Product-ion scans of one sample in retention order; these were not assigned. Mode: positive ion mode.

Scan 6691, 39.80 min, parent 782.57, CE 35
DOMINANT (above 70% of base peak) | 502.48 504.55
MAJOR (30-70%) | 521.33 599.56 643.47 724.24 725.86 766.38
MINOR (10-30%) | 365.25 522.62 640.59 724.99 749.46 765.41

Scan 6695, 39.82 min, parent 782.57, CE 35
DOMINANT (above 70% of base peak) | 722.44
MINOR (10-30%) | 598.52 723.50
TRACE (below 10%) | 502.48 520.37 576.49 599.55 640.97 721.33 764.13

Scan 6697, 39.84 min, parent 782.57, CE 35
DOMINANT (above 70% of base peak) | 522.47 724.39 766.61
MAJOR (30-70%) | 502.65 504.41 520.53 521.53 599.64 612.58 643.73 689.90 720.36 741.63 765.88

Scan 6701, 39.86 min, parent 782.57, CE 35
DOMINANT (above 70% of base peak) | 722.53
MAJOR (30-70%) | 721.85
MINOR (10-30%) | 520.46 598.52 723.46
TRACE (below 10%) | 502.51 597.62 599.50 641.55 763.62 764.62

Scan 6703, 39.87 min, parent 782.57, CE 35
DOMINANT (above 70% of base peak) | 724.33
MAJOR (30-70%) | 461.48 502.40 520.44 601.38
MINOR (10-30%) | 503.53 504.45 616.50 643.53 655.48 680.47 686.86 722.46 748.59

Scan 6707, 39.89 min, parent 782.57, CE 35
DOMINANT (above 70% of base peak) | 722.52
MAJOR (30-70%) | 723.50
MINOR (10-30%) | 502.54 598.56 721.74
TRACE (below 10%) | 501.94 520.43 576.41 597.59 599.65 641.17 764.60

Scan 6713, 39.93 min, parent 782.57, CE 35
DOMINANT (above 70% of base peak) | 722.51
MAJOR (30-70%) | 721.78 723.50
MINOR (10-30%) | 502.45 598.58
TRACE (below 10%) | 520.46 597.49 599.58 641.33 763.73 765.07

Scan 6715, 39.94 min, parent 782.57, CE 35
DOMINANT (above 70% of base peak) | 502.49 643.50
MAJOR (30-70%) | 503.92 504.59 520.40 522.57 601.83 641.72 670.46 685.11 724.46 725.48 741.79 766.53

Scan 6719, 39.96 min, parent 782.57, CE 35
DOMINANT (above 70% of base peak) | 722.37
MAJOR (30-70%) | 723.53
MINOR (10-30%) | 502.48 520.42 598.68
TRACE (below 10%) | 514.68 525.28 576.49 599.64 639.33 641.41 642.85 701.61 764.28

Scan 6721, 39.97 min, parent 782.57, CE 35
DOMINANT (above 70% of base peak) | 502.49 521.40 724.25
MAJOR (30-70%) | 461.55 503.56 504.62 519.13 520.27 643.52 709.41 725.42 752.51 766.56
MINOR (10-30%) | 594.64

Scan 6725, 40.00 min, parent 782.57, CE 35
DOMINANT (above 70% of base peak) | 722.49
MAJOR (30-70%) | 721.89 723.40
MINOR (10-30%) | 502.55 598.39
TRACE (below 10%) | 520.02 520.68 599.49 641.50 654.40 763.43

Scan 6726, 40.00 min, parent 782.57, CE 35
DOMINANT (above 70% of base peak) | 724.46 766.54
MAJOR (30-70%) | 502.26 503.61 504.62 521.49 600.75 643.63 686.76
MINOR (10-30%) | 500.58 512.47 520.31 522.54 656.63

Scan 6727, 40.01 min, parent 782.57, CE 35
DOMINANT (above 70% of base peak) | 723.29 724.56
MAJOR (30-70%) | 502.17 503.54 587.82 642.62 764.38
MINOR (10-30%) | 317.37 345.34 376.53 520.43 574.81 720.49 765.52

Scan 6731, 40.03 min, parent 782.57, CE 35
DOMINANT (above 70% of base peak) | 722.43
MAJOR (30-70%) | 723.48
MINOR (10-30%) | 598.43 721.51
TRACE (below 10%) | 502.29 520.44 524.29 599.52 641.56 764.58

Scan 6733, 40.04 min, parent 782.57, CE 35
DOMINANT (above 70% of base peak) | 502.51 504.40
MAJOR (30-70%) | 520.40 521.44 599.41 643.39 656.67
MINOR (10-30%) | 522.33 533.68 556.89 678.64 686.80 704.35 752.52

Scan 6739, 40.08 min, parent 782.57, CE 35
DOMINANT (above 70% of base peak) | 723.43 724.52
MAJOR (30-70%) | 502.47 503.55 611.40 642.36 765.46 774.17
MINOR (10-30%) | 520.20 521.56 527.57 649.66 685.80 740.60

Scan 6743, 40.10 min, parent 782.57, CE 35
DOMINANT (above 70% of base peak) | 722.47
MAJOR (30-70%) | 721.83 723.40
MINOR (10-30%) | 502.44 598.49
TRACE (below 10%) | 516.24 520.54 597.44 599.57 764.02

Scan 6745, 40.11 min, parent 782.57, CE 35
DOMINANT (above 70% of base peak) | 502.46 724.33
MAJOR (30-70%) | 504.52 515.75 516.56 520.39 540.07 599.44 643.20 672.39 699.41 741.45 752.58 766.46

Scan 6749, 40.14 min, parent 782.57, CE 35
DOMINANT (above 70% of base peak) | 722.45
MAJOR (30-70%) | 723.57
MINOR (10-30%) | 502.52 598.54 721.51
TRACE (below 10%) | 515.21 520.48 597.49 599.56 641.63 764.50

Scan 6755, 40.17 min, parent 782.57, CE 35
DOMINANT (above 70% of base peak) | 722.41
MINOR (10-30%) | 723.47
TRACE (below 10%) | 502.42 515.36 520.44 597.69 598.58 599.57

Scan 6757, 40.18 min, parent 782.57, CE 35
DOMINANT (above 70% of base peak) | 724.59
MAJOR (30-70%) | 484.51 502.64 503.35 504.38 520.42 522.40 600.84 643.56 766.66
MINOR (10-30%) | 551.69 599.65 628.97 723.28

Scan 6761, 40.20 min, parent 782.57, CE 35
DOMINANT (above 70% of base peak) | 722.53
MINOR (10-30%) | 502.54 598.47 721.80 723.50
TRACE (below 10%) | 520.39 572.57 597.44 599.58 641.45 764.00

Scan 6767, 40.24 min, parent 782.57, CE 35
DOMINANT (above 70% of base peak) | 722.43
MINOR (10-30%) | 502.42 598.54 721.42 723.48
TRACE (below 10%) | 520.40 525.13 599.61 641.54 744.69 763.67

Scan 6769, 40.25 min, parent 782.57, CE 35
DOMINANT (above 70% of base peak) | 503.60 520.40 766.57
MAJOR (30-70%) | 446.30 458.51 502.38 504.68 521.29 640.90 686.55 723.12 724.43 739.32 752.22

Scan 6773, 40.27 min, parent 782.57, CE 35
DOMINANT (above 70% of base peak) | 722.44
MAJOR (30-70%) | 723.48
MINOR (10-30%) | 502.37 598.55 721.70
TRACE (below 10%) | 520.49 597.59 599.61 641.60 670.38 735.93 740.97 750.61 764.36

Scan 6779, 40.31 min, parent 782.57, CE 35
DOMINANT (above 70% of base peak) | 722.46
MINOR (10-30%) | 598.57 721.60 723.43
TRACE (below 10%) | 501.40 502.39 520.44 597.87 599.58 641.46

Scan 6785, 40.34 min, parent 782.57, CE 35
DOMINANT (above 70% of base peak) | 722.48
MAJOR (30-70%) | 723.60
MINOR (10-30%) | 502.52 721.84
TRACE (below 10%) | 469.17 520.53 576.54 597.59 598.47 599.50 641.65 653.36

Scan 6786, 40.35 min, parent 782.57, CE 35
DOMINANT (above 70% of base peak) | 502.54 766.37
MAJOR (30-70%) | 503.50 504.50 522.57 523.50 643.66 724.36
MINOR (10-30%) | 601.67 615.58 642.91 686.70 722.66 759.18

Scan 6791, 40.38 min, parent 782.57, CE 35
DOMINANT (above 70% of base peak) | 722.47
MAJOR (30-70%) | 723.53
MINOR (10-30%) | 502.50 598.60 721.56
TRACE (below 10%) | 520.59 597.72 599.66 626.47 684.51

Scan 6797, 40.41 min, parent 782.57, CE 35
DOMINANT (above 70% of base peak) | 722.44
MAJOR (30-70%) | 723.50
MINOR (10-30%) | 721.42
TRACE (below 10%) | 491.68 502.55 520.55 576.63 597.48 598.47 599.61 641.58 684.79 738.37 764.60

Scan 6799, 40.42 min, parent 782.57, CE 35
DOMINANT (above 70% of base peak) | 724.61
MAJOR (30-70%) | 502.51 520.48 766.41
MINOR (10-30%) | 352.13 503.48 504.43 521.27 522.71 577.60 723.51 725.54 748.49 767.46

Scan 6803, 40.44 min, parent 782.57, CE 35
DOMINANT (above 70% of base peak) | 722.43
MAJOR (30-70%) | 723.45
MINOR (10-30%) | 598.55 721.68
TRACE (below 10%) | 502.44 520.34 597.49 599.55 641.51 763.92

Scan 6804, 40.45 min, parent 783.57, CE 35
DOMINANT (above 70% of base peak) | 502.57 520.89 723.57
MAJOR (30-70%) | 503.48 642.15 724.64 765.58
MINOR (10-30%) | 312.41 470.95 505.23 600.85 655.35 671.58 696.47

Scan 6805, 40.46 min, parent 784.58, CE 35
DOMINANT (above 70% of base peak) | 503.49 522.44 601.54 643.92 724.68 766.54
MAJOR (30-70%) | 336.33 502.42 504.63 602.43 617.93 725.63 741.31 765.85

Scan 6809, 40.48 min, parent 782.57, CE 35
DOMINANT (above 70% of base peak) | 722.51
MAJOR (30-70%) | 723.55
MINOR (10-30%) | 502.46 598.48 721.75
TRACE (below 10%) | 520.21 597.57 599.35 641.38 764.57

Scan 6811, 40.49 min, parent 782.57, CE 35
DOMINANT (above 70% of base peak) | 503.54 724.37
MAJOR (30-70%) | 502.51 504.53 520.60 522.64 642.60 643.75 725.41
MINOR (10-30%) | 461.27 576.58 579.10 721.54 766.24

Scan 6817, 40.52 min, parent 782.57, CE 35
DOMINANT (above 70% of base peak) | 504.42 522.37 643.45
MAJOR (30-70%) | 299.01 502.55 503.38 520.65 604.26 615.04 698.83 703.00 725.84 740.93 766.39

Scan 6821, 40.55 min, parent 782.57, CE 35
DOMINANT (above 70% of base peak) | 722.47
MINOR (10-30%) | 598.63 721.67 723.54
TRACE (below 10%) | 502.46 504.59 520.42 576.55 597.95 599.61 763.77

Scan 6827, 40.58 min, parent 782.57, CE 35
DOMINANT (above 70% of base peak) | 722.46
MAJOR (30-70%) | 723.48
MINOR (10-30%) | 598.58 721.57
TRACE (below 10%) | 502.54 520.36 597.59

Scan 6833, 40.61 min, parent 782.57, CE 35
DOMINANT (above 70% of base peak) | 722.47
MAJOR (30-70%) | 723.45
MINOR (10-30%) | 502.47 598.47 721.79
TRACE (below 10%) | 369.54 520.55 525.23 577.59 597.43 599.28 641.03 764.02

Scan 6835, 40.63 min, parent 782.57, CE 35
DOMINANT (above 70% of base peak) | 522.34 643.67 766.85
MAJOR (30-70%) | 472.44 502.52 521.66 724.61
MINOR (10-30%) | 332.35 461.41 520.50 618.45 644.61 703.56 705.68

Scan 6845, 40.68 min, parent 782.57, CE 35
DOMINANT (above 70% of base peak) | 722.47
MAJOR (30-70%) | 723.49
MINOR (10-30%) | 598.47 721.87
TRACE (below 10%) | 385.43 465.50 500.44 502.49 520.52 576.65 597.60 599.54 614.53 641.51

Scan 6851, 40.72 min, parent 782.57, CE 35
DOMINANT (above 70% of base peak) | 722.44
MAJOR (30-70%) | 723.47
MINOR (10-30%) | 502.49 598.48 721.45
TRACE (below 10%) | 520.42 597.51 599.58 641.38

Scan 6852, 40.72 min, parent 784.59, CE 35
DOMINANT (above 70% of base peak) | 502.51 724.55 766.64
MAJOR (30-70%) | 461.64 474.48 503.47 520.37 643.45
MINOR (10-30%) | 504.64 521.42 599.82 672.25 741.04 765.45

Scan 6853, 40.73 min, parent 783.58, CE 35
DOMINANT (above 70% of base peak) | 502.36 520.63 723.40 724.55
MAJOR (30-70%) | 503.50 521.61 722.30
MINOR (10-30%) | 237.02 294.01 460.25 465.51 519.23 728.13 765.37

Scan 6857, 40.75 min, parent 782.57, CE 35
DOMINANT (above 70% of base peak) | 722.44
MINOR (10-30%) | 502.32 721.73 723.55
TRACE (below 10%) | 520.31 597.55 598.46 599.57 641.42 703.81

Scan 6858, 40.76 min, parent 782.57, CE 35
DOMINANT (above 70% of base peak) | 724.48
MAJOR (30-70%) | 723.43
MINOR (10-30%) | 317.28 452.97 500.42 502.43 503.60 520.39 521.43 685.69 765.36
TRACE (below 10%) | 611.62 619.42 703.82

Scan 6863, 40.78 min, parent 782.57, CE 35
DOMINANT (above 70% of base peak) | 722.51
MAJOR (30-70%) | 723.57
MINOR (10-30%) | 598.50 721.72
TRACE (below 10%) | 502.56 520.52 597.50 599.53 641.64

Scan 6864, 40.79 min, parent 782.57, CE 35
DOMINANT (above 70% of base peak) | 724.56
MAJOR (30-70%) | 502.38 503.56 521.54 600.63 723.59 765.53
MINOR (10-30%) | 237.17 520.38 599.25 642.29 649.57 685.40 698.21

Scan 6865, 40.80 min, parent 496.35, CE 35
DOMINANT (above 70% of base peak) | 355.39
MAJOR (30-70%) | 356.38
MINOR (10-30%) | 354.41 357.40
TRACE (below 10%) | 479.34 480.30

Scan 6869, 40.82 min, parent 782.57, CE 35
DOMINANT (above 70% of base peak) | 722.47
MAJOR (30-70%) | 723.55
TRACE (below 10%) | 502.47 520.50 597.54 598.62 599.72 641.29 721.49 764.61

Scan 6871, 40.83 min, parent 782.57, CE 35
DOMINANT (above 70% of base peak) | 502.65 504.51
MAJOR (30-70%) | 521.42 724.50 765.65 766.40 767.43
MINOR (10-30%) | 283.28 522.23 564.62 642.04 643.26 643.88 672.68

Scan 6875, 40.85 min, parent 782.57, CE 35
DOMINANT (above 70% of base peak) | 722.42
MINOR (10-30%) | 598.57 723.51
TRACE (below 10%) | 502.51 520.48 597.39 599.59 641.13 721.00

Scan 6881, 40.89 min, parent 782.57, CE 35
DOMINANT (above 70% of base peak) | 722.46
MAJOR (30-70%) | 723.50
MINOR (10-30%) | 502.43 598.37
TRACE (below 10%) | 520.40 576.45 599.57 641.69 683.82 721.22 764.68

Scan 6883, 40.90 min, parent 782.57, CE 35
DOMINANT (above 70% of base peak) | 502.47 599.67 724.40
MAJOR (30-70%) | 280.12 461.31 503.73 520.55 600.81 643.32 656.68 725.71 766.53
MINOR (10-30%) | 476.27 504.43

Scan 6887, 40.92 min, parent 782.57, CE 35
DOMINANT (above 70% of base peak) | 722.44
MAJOR (30-70%) | 723.41
MINOR (10-30%) | 598.61
TRACE (below 10%) | 385.51 502.47 520.54 597.38 599.65 641.58 721.42

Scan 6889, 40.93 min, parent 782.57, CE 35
DOMINANT (above 70% of base peak) | 502.71 504.52
MAJOR (30-70%) | 520.31 521.36 522.46 643.43 724.42 766.49
MINOR (10-30%) | 461.45 598.92 725.52 741.65 763.69 765.06

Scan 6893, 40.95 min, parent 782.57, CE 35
DOMINANT (above 70% of base peak) | 722.50
MAJOR (30-70%) | 723.53
MINOR (10-30%) | 502.52 598.57 721.64
TRACE (below 10%) | 385.43 520.57 575.16 597.50 599.56 641.51 764.65

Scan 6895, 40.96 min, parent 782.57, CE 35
DOMINANT (above 70% of base peak) | 502.57
MAJOR (30-70%) | 503.55 504.72 521.60 599.51 641.72 724.47 766.40
MINOR (10-30%) | 446.51 522.44 566.59 577.72 598.39 751.84

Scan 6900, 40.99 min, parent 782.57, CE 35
DOMINANT (above 70% of base peak) | 724.60
MAJOR (30-70%) | 502.28 503.38 723.49 765.57
MINOR (10-30%) | 520.31 521.46 553.44 611.51 642.42 660.60 684.53 708.89 737.57

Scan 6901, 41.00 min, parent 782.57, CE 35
DOMINANT (above 70% of base peak) | 766.35
MAJOR (30-70%) | 502.61 503.35 504.35 520.30 654.54 697.45 724.52 725.22 774.29
MINOR (10-30%) | 506.36 521.50 529.39 599.62

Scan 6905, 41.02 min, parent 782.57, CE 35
DOMINANT (above 70% of base peak) | 722.40
MINOR (10-30%) | 598.56 721.41 723.54
TRACE (below 10%) | 502.39 520.42 597.67 599.71 763.54 764.48

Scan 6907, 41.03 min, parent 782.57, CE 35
DOMINANT (above 70% of base peak) | 502.42 504.58 643.30
MAJOR (30-70%) | 503.52 520.50 522.42 577.01 599.37 724.39 766.38
MINOR (10-30%) | 521.60 601.52 726.63 748.12

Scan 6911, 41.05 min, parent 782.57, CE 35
DOMINANT (above 70% of base peak) | 722.48
MAJOR (30-70%) | 723.39
MINOR (10-30%) | 598.60 721.80
TRACE (below 10%) | 413.18 502.49 520.41 599.66 641.56 763.83 764.62

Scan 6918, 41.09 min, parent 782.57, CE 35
DOMINANT (above 70% of base peak) | 724.11
MAJOR (30-70%) | 502.47 504.75 520.51 521.40 766.40
MINOR (10-30%) | 461.36 503.75 522.49 575.41 600.33 643.60 725.19 751.52

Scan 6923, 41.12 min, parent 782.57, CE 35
DOMINANT (above 70% of base peak) | 722.50
MINOR (10-30%) | 502.38 598.48 721.86 723.41
TRACE (below 10%) | 520.36 576.52 599.65 641.43 683.86

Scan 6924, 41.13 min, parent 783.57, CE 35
DOMINANT (above 70% of base peak) | 724.32 765.43
MAJOR (30-70%) | 502.57 503.45 723.45
MINOR (10-30%) | 317.28 386.36 483.21 611.50 622.74 642.31 671.78 685.73 722.44

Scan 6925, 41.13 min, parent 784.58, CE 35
DOMINANT (above 70% of base peak) | 502.53 724.68
MAJOR (30-70%) | 504.47 520.36 522.39 643.55 725.62 748.23 766.49
MINOR (10-30%) | 453.33 461.44 503.38 521.37 599.50

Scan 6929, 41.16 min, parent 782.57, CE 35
DOMINANT (above 70% of base peak) | 722.38
MAJOR (30-70%) | 723.45
MINOR (10-30%) | 502.51 598.59 599.55 721.65
TRACE (below 10%) | 641.38 642.07 763.47

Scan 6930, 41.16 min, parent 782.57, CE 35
DOMINANT (above 70% of base peak) | 503.43 723.17 724.37
MAJOR (30-70%) | 407.41 502.33 520.35 521.57 642.64
MINOR (10-30%) | 537.23 599.53 600.60 649.95 725.57 765.62

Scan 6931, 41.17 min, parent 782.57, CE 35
DOMINANT (above 70% of base peak) | 502.57 504.47 724.44
MAJOR (30-70%) | 461.32 520.48 521.60 725.63 766.51
MINOR (10-30%) | 370.86 458.46 522.48 743.39 760.29 765.40

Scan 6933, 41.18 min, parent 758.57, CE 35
DOMINANT (above 70% of base peak) | 478.48 503.64 599.63
MAJOR (30-70%) | 487.71 496.41 497.79 502.69 576.26 600.64 615.52 626.15 712.52 739.47 740.73

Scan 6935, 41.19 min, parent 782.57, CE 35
DOMINANT (above 70% of base peak) | 722.31
MAJOR (30-70%) | 723.40
MINOR (10-30%) | 502.49 520.47 598.49
TRACE (below 10%) | 443.37 599.72 641.65 668.63 765.11

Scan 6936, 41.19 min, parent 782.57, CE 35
DOMINANT (above 70% of base peak) | 502.50 724.58
MAJOR (30-70%) | 503.60 521.53 611.32 723.50
MINOR (10-30%) | 489.25 600.25 642.56 651.60 722.57 752.98 765.52 766.58

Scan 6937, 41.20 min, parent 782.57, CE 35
DOMINANT (above 70% of base peak) | 504.40
MAJOR (30-70%) | 447.56 474.71 502.51 520.51 522.06 599.11 600.35 616.47 644.48 724.75 752.46 766.47
MINOR (10-30%) | 765.08

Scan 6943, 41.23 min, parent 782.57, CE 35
DOMINANT (above 70% of base peak) | 504.44 520.40 725.62 766.46
MAJOR (30-70%) | 502.57 503.74 521.41 522.39 643.72 724.57
MINOR (10-30%) | 547.69 649.57 707.56 723.42

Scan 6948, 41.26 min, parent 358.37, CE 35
DOMINANT (above 70% of base peak) | 340.46
TRACE (below 10%) | 106.00 295.24 314.42

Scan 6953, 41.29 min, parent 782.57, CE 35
DOMINANT (above 70% of base peak) | 722.38
MAJOR (30-70%) | 723.47
MINOR (10-30%) | 721.40
TRACE (below 10%) | 479.35 502.40 520.52 598.45 599.51 641.36 764.43

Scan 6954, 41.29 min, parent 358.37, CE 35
DOMINANT (above 70% of base peak) | 340.48
TRACE (below 10%) | 106.03 314.53

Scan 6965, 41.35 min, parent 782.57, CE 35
DOMINANT (above 70% of base peak) | 722.37
MAJOR (30-70%) | 723.41
MINOR (10-30%) | 502.46 520.42 598.40
TRACE (below 10%) | 444.06 461.77 594.02 597.69 599.56 641.42 721.02 760.07 764.56

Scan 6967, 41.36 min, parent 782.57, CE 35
DOMINANT (above 70% of base peak) | 724.36
MAJOR (30-70%) | 502.64 504.49 610.92 766.54
MINOR (10-30%) | 461.52 520.34 521.33 522.28 601.59 643.87 678.01 725.49 758.03

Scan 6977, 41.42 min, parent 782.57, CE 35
DOMINANT (above 70% of base peak) | 722.52
MAJOR (30-70%) | 721.86 723.48
MINOR (10-30%) | 502.54
TRACE (below 10%) | 520.50 552.64 576.49 597.76 598.62 599.52 641.70 684.82 764.57

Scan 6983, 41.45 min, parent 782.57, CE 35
DOMINANT (above 70% of base peak) | 722.44
MAJOR (30-70%) | 723.50
MINOR (10-30%) | 502.47 598.55 721.77
TRACE (below 10%) | 478.84 520.41 552.35 597.63 599.54 641.51 764.44

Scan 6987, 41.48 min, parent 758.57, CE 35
DOMINANT (above 70% of base peak) | 478.61
MAJOR (30-70%) | 502.75 503.42 573.54 599.34 600.58 682.40 699.66 715.72 716.65 738.96
MINOR (10-30%) | 318.30 697.72 703.45

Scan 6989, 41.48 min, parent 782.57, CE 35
DOMINANT (above 70% of base peak) | 722.33
MAJOR (30-70%) | 723.31
MINOR (10-30%) | 598.64
TRACE (below 10%) | 502.38 520.38 597.94 599.59 621.81 641.66 764.52

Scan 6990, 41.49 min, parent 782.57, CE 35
DOMINANT (above 70% of base peak) | 724.40
MAJOR (30-70%) | 503.67 521.31 723.12
MINOR (10-30%) | 419.35 502.69 520.39 611.46 685.44 720.31 725.35 765.50
TRACE (below 10%) | 736.45 773.92

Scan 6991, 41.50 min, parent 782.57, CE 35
DOMINANT (above 70% of base peak) | 724.58 725.56
MAJOR (30-70%) | 502.45 503.45 504.42 520.46 521.37 522.54 723.72 726.94 765.76 766.77
MINOR (10-30%) | 461.34 643.49

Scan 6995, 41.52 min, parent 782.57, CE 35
DOMINANT (above 70% of base peak) | 722.50
MAJOR (30-70%) | 721.87
MINOR (10-30%) | 598.51 723.46
TRACE (below 10%) | 502.51 520.50 543.37 576.37 597.63 599.47 641.55 764.45

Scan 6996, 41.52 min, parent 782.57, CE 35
DOMINANT (above 70% of base peak) | 502.39 504.61 724.61
MAJOR (30-70%) | 457.79 461.50 520.60 599.50 643.50 651.23 723.94 766.39
MINOR (10-30%) | 522.72 721.74 725.61

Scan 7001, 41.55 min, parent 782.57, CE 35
DOMINANT (above 70% of base peak) | 722.45
MAJOR (30-70%) | 723.54
MINOR (10-30%) | 502.52
TRACE (below 10%) | 503.46 520.43 575.73 576.52 583.92 597.95 598.71 599.54 641.44 721.33 764.55

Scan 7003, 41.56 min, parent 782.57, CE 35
DOMINANT (above 70% of base peak) | 502.51 643.51
MAJOR (30-70%) | 503.44 504.28 521.46 599.52 723.16 724.59
MINOR (10-30%) | 522.48 601.74 686.62 689.22 765.69 766.58

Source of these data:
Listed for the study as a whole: Medicago truncatula, blank sample
Mass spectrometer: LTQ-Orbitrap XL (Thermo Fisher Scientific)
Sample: cultivar: Jemalong A17; tissue: shoot; treatment: 13C-labeled; organism: Medicago truncatula
Study: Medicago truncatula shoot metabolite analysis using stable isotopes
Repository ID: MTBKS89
